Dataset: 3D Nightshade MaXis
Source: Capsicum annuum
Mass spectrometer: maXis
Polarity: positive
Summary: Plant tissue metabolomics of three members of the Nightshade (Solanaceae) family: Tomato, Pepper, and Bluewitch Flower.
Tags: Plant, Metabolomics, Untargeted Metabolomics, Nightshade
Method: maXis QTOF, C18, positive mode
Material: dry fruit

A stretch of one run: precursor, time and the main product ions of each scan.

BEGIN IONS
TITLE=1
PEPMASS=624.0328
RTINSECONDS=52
393.9713 5
475.9930 4
477.9876 7
540.0045 22
558.0149 5
622.0282 100
END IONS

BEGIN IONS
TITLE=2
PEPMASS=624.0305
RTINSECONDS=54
475.9930 4
477.9878 8
540.0047 17
558.0161 6
622.0278 100
END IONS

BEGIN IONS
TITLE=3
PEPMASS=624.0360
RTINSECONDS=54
331.9511 4
393.9700 4
477.9886 8
540.0057 14
558.0190 5
622.0289 100
END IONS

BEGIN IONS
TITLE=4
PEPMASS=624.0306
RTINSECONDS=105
393.9692 4
413.9765 5
475.9919 5
477.9901 6
540.0036 16
558.0173 5
622.0292 100
624.0361 4
END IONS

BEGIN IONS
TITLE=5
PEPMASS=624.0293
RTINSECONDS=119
393.9690 4
475.9942 6
477.9901 9
540.0067 16
558.0135 5
622.0297 100
END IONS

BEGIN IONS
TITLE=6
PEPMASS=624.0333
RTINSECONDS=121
393.9703 4
477.9868 5
540.0043 14
558.0151 5
622.0285 100
END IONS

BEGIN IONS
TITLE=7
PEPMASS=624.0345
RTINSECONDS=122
475.9919 5
477.9870 8
540.0060 13
558.0153 6
622.0289 100
END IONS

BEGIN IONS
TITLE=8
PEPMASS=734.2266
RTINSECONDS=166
124.0387 11
137.0577 7
151.0377 100
152.0413 9
250.0699 5
268.0776 9
287.0519 5
313.0886 7
400.1005 6
418.1093 16
580.1655 11
END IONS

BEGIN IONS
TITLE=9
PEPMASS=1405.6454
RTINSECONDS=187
127.0376 9
145.0485 39
161.1314 5
163.0589 36
253.1926 5
271.2040 17
289.0902 5
289.2148 100
290.2181 17
325.1112 28
415.3182 12
433.3300 28
434.3349 9
451.2664 16
452.2689 6
595.3815 12
596.3845 8
757.4393 8
END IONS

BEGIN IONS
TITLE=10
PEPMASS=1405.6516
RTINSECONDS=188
127.0378 10
145.0491 41
161.1319 9
163.0587 47
164.0634 5
167.1061 7
253.1942 6
271.2049 19
289.2149 100
290.2183 26
291.2208 7
325.1116 24
415.3166 13
433.3294 28
434.3331 13
451.2660 19
595.3832 20
596.3862 6
END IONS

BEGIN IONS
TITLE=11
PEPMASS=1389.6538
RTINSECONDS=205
97.0280 16
127.0372 16
145.0492 45
161.1308 14
163.0582 66
167.1045 11
255.2100 52
256.2131 17
273.2195 100
274.2219 27
325.1123 40
417.3332 33
418.3392 15
435.2712 28
436.2747 11
579.3862 35
580.3923 22
741.4332 12
END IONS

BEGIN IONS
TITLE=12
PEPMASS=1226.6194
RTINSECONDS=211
127.0409 6
129.0540 6
144.1012 18
145.0480 9
147.0666 6
149.1291 6
163.1493 6
215.1722 5
288.1433 5
306.1518 23
307.1580 5
450.1924 21
466.1913 19
468.2057 100
469.2077 14
470.2110 6
757.4592 5
1226.6091 16
END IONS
